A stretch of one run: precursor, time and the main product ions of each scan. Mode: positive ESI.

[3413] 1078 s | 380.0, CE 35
311.9   100

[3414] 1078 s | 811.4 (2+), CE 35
666.1   9
667.0   4
671.2   2
680.1   39
681.0   12
722.7   12
723.5   4
727.9   4
736.3   29
737.0   100
788.2   21
789.1   6
793.2   4
794.0   8
801.6   3
802.2   2
994.4   2
995.5   4
1065.5   6
1066.6   6
1164.6   11
1165.5   15
1166.6   4
1221.6   3
1222.6   7

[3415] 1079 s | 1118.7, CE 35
427.5   35
497.1   21
600.7   16
626.9   45
810.6   17
828.8   100
1100.5   24
1101.3   16

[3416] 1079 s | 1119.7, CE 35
566.2   42
591.9   17
665.0   48
830.9   58
858.1   7
948.2   37
1029.4   100
1101.1   77
1103.0   54

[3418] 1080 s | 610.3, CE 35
192.1   2
195.1   16
196.2   2
224.1   3
236.1   8
336.3   2
365.3   12
366.3   5
368.2   10
369.2   2
397.3   100
398.2   31
434.3   3
436.2   14
437.3   4
448.2   98
449.2   33
577.3   23
578.3   11
591.3   3
592.2   4

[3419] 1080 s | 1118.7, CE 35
457.9   22
486.4   17
513.1   22
541.4   44
652.6   42
670.3   19
956.4   21
1014.3   100
1078.2   44
1100.8   24

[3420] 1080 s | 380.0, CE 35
312.0   100

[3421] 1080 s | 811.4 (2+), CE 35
308.2   4
421.4   2
456.1   2
666.1   17
666.9   3
680.1   66
681.0   9
722.7   17
723.5   5
727.8   5
728.6   4
736.3   51
737.0   100
738.0   5
788.2   26
789.0   6
792.9   3
793.7   9
801.9   4
994.4   3
995.5   4
1065.4   6
1066.5   6
1164.5   19
1165.5   16
1166.6   6
1221.7   7
1222.7   8

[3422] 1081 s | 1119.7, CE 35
648.3   73
833.5   19
878.9   26
927.0   100
1091.4   23

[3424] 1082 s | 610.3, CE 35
174.2   2
195.1   14
224.2   3
236.2   7
336.2   2
365.3   12
366.3   6
368.1   10
369.2   3
397.3   99
398.3   31
436.2   13
437.3   3
448.2   100
449.2   31
577.3   23
578.3   10
591.4   2
592.3   4

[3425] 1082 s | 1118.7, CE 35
616.4   21
681.8   100
893.2   24
1100.6   37

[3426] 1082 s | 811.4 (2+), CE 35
439.2   2
456.2   2
666.1   14
667.1   2
679.8   23
680.5   31
681.6   2
722.7   11
723.5   3
727.7   4
728.5   2
736.6   100
737.5   23
788.2   16
788.9   5
793.2   6
793.9   6
794.6   2
801.8   6
994.5   2
995.4   2
1065.5   6
1066.6   6
1164.5   17
1165.6   13
1166.6   3
1221.6   8
1222.6   5

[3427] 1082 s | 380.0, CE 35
311.9   100

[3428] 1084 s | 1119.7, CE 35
873.0   47
910.3   59
1027.7   100

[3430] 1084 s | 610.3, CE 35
174.3   2
195.1   14
224.1   2
236.3   8
365.2   11
366.3   5
368.2   11
369.3   3
380.2   2
397.3   100
398.3   25
413.3   2
434.1   3
436.1   16
437.3   4
448.2   100
449.3   23
577.2   25
578.3   9
591.2   3
592.3   4

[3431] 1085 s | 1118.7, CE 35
647.4   7
971.5   25
991.5   100
997.3   77
1014.7   17
1053.9   46
1082.5   9

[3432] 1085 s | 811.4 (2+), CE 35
308.2   3
439.2   2
666.2   13
680.2   49
681.0   12
722.8   13
727.7   3
728.4   3
736.6   100
737.5   23
780.1   2
787.9   13
788.7   15
793.1   9
794.1   6
801.9   5
994.5   3
995.5   3
1065.5   7
1066.5   7
1067.5   2
1164.5   12
1165.5   15
1166.5   4
1221.6   5
1222.6   5

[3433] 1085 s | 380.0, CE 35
311.9   100

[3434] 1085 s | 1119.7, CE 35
580.5   100
651.4   30
729.5   43
742.4   12
831.7   19
907.0   34
969.4   55
989.3   20
1005.8   61

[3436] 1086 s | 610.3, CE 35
174.1   3
195.1   14
224.1   3
236.2   7
365.3   12
366.2   5
368.2   11
369.2   4
397.2   100
398.3   27
413.2   2
434.2   3
436.1   14
437.3   4
448.2   100
449.2   25
577.3   23
578.3   10
591.4   2
592.3   3

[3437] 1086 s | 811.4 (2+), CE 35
308.3   2
456.2   2
665.8   6
666.5   11
671.4   2
680.1   48
681.0   10
722.7   14
723.5   4
727.7   4
728.5   2
736.7   100
737.5   21
788.2   17
789.0   5
793.3   7
793.9   4
801.8   5
994.4   5
1065.5   7
1066.5   5
1164.6   15
1165.6   14
1166.6   4
1221.5   5
1222.5   6
1223.6   3

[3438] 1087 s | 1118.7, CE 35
477.5   8
631.3   20
658.2   45
873.3   20
1007.2   53
1099.6   14
1103.7   100

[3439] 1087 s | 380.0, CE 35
312.0   100

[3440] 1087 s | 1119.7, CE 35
352.2   34
523.5   100
854.2   37

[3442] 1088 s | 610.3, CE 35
174.2   3
195.1   17
196.1   2
224.1   3
236.2   7
348.3   3
365.3   12
366.2   5
368.2   9
369.2   3
380.4   2
397.2   100
398.2   33
434.2   3
436.1   15
437.3   4
448.2   99
449.2   32
577.3   23
578.3   12
592.3   4

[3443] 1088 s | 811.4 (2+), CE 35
456.2   2
665.8   5
666.6   9
680.1   45
681.0   8
722.7   12
723.5   2
727.8   4
728.5   3
736.7   100
737.6   25
788.3   20
789.0   3
793.2   8
794.1   5
801.7   4
802.5   2
994.5   2
995.6   3
1065.5   6
1066.5   6
1164.6   14
1165.6   12
1166.5   4
1221.6   4
1222.5   5

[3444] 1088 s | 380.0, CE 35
311.9   100

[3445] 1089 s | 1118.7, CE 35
889.3   100

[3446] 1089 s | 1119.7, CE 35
602.1   43
610.3   66
763.4   61
776.3   100
1038.9   73
1091.7   50
1093.3   68

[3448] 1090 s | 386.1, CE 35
209.1   8
240.0   8
257.0   100
311.1   10

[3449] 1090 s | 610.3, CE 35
174.2   2
195.1   14
224.3   3
236.3   7
365.2   11
366.2   6
368.2   11
369.3   3
380.3   2
397.3   95
398.4   26
413.3   2
434.2   3
436.1   15
437.2   3
448.2   100
449.2   26
577.3   22
578.3   9
592.4   3

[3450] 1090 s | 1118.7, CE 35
667.2   37
723.9   100
955.7   55
1039.1   76
1100.4   54

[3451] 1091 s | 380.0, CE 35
311.9   100

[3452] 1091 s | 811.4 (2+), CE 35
308.3   3
665.8   7
666.6   8
680.1   49
681.0   9
722.6   14
723.4   3
727.6   4
728.5   3
736.6   100
737.5   16
787.9   12
788.6   12
793.2   7
794.0   4
801.6   7
994.5   4
1065.5   5
1066.5   5
1164.6   18
1165.6   11
1166.5   3
1221.6   6
1222.6   5

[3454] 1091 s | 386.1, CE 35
209.0   9
239.9   7
257.0   100
311.1   11

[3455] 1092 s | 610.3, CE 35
174.1   2
195.1   15
224.3   2
236.2   8
365.3   11
366.3   5
368.2   10
369.2   3
397.3   100
398.3   25
404.2   2
434.3   2
436.2   12
437.2   3
448.2   93
449.2   25
577.3   22
578.3   9
592.3   4

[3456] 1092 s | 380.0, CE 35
312.0   100

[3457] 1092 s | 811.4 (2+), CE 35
308.3   3
439.1   3
456.3   3
666.1   17
666.9   6
679.8   32
680.5   57
722.6   14
723.3   5
728.0   7
736.3   89
737.0   100
738.0   4
788.2   30
789.1   6
792.7   5
793.6   17
801.7   10
802.3   3
994.5   6
995.5   4
1065.5   9
1066.5   9
1164.5   27
1165.5   23
1166.6   5
1221.6   13
1222.6   7

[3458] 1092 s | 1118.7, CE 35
936.7   53
964.3   68
1006.2   98
1010.5   76
1069.0   54
1087.8   43
1094.0   45
1099.8   100
1105.1   47

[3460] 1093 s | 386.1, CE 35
209.0   8
240.0   8
257.0   100
310.9   12

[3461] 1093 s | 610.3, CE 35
174.1   2
192.3   2
195.1   16
224.2   2
236.2   8
336.3   2
365.2   11
366.2   6
368.2   13
369.2   3
397.3   100
398.3   33
434.2   3
436.2   15
437.3   4
448.3   94
449.2   33
560.4   2
577.2   24
578.2   14
591.2   3
592.2   4

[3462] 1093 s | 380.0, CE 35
311.9   100

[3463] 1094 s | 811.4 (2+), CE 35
308.3   3
439.2   2
555.3   2
666.1   13
679.9   27
680.5   28
722.7   13
723.4   3
727.6   5
728.4   3
736.6   100
737.5   22
787.9   11
788.6   12
793.3   7
794.1   6
801.8   5
994.4   4
995.5   2
1065.4   7
1066.5   4
1164.5   14
1165.6   13
1166.6   4
1221.6   5
1222.6   5

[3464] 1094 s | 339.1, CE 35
119.2   3
147.1   100

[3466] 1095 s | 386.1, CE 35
209.1   8
240.0   8
257.0   100
311.1   10

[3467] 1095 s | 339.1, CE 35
119.2   3
147.0   100

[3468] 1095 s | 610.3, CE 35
174.2   2
195.1   16
224.2   3
236.2   8
365.2   12
366.3   5
368.2   11
369.3   4
397.3   100
398.3   30
434.1   2
436.2   13
437.2   4
448.2   97
449.3   33
577.2   21
578.3   12
592.3   4

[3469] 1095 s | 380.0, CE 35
312.0   100

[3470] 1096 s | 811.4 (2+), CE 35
308.2   3
456.3   2
665.8   6
666.5   7
680.1   52
681.0   13
722.5   8
723.4   4
728.0   8
736.6   100
737.5   18
788.2   21
789.0   4
792.8   4
793.7   6
801.5   3
802.2   4
994.5   5
995.4   2
1065.5   10
1066.5   4
1164.5   17
1165.6   11
1166.7   4
1221.6   5
1222.6   7

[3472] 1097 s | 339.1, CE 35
119.2   3
147.0   100

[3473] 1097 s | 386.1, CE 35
209.0   9
240.0   8
257.0   100
311.1   11

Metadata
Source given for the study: Brassica oleracea var. capitata
Acquired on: LTQ-FT (Thermo Fisher Scientific)
Sample: treatment: 0t compost; tissue: leaf; cultivar: YR Seisyun
Title: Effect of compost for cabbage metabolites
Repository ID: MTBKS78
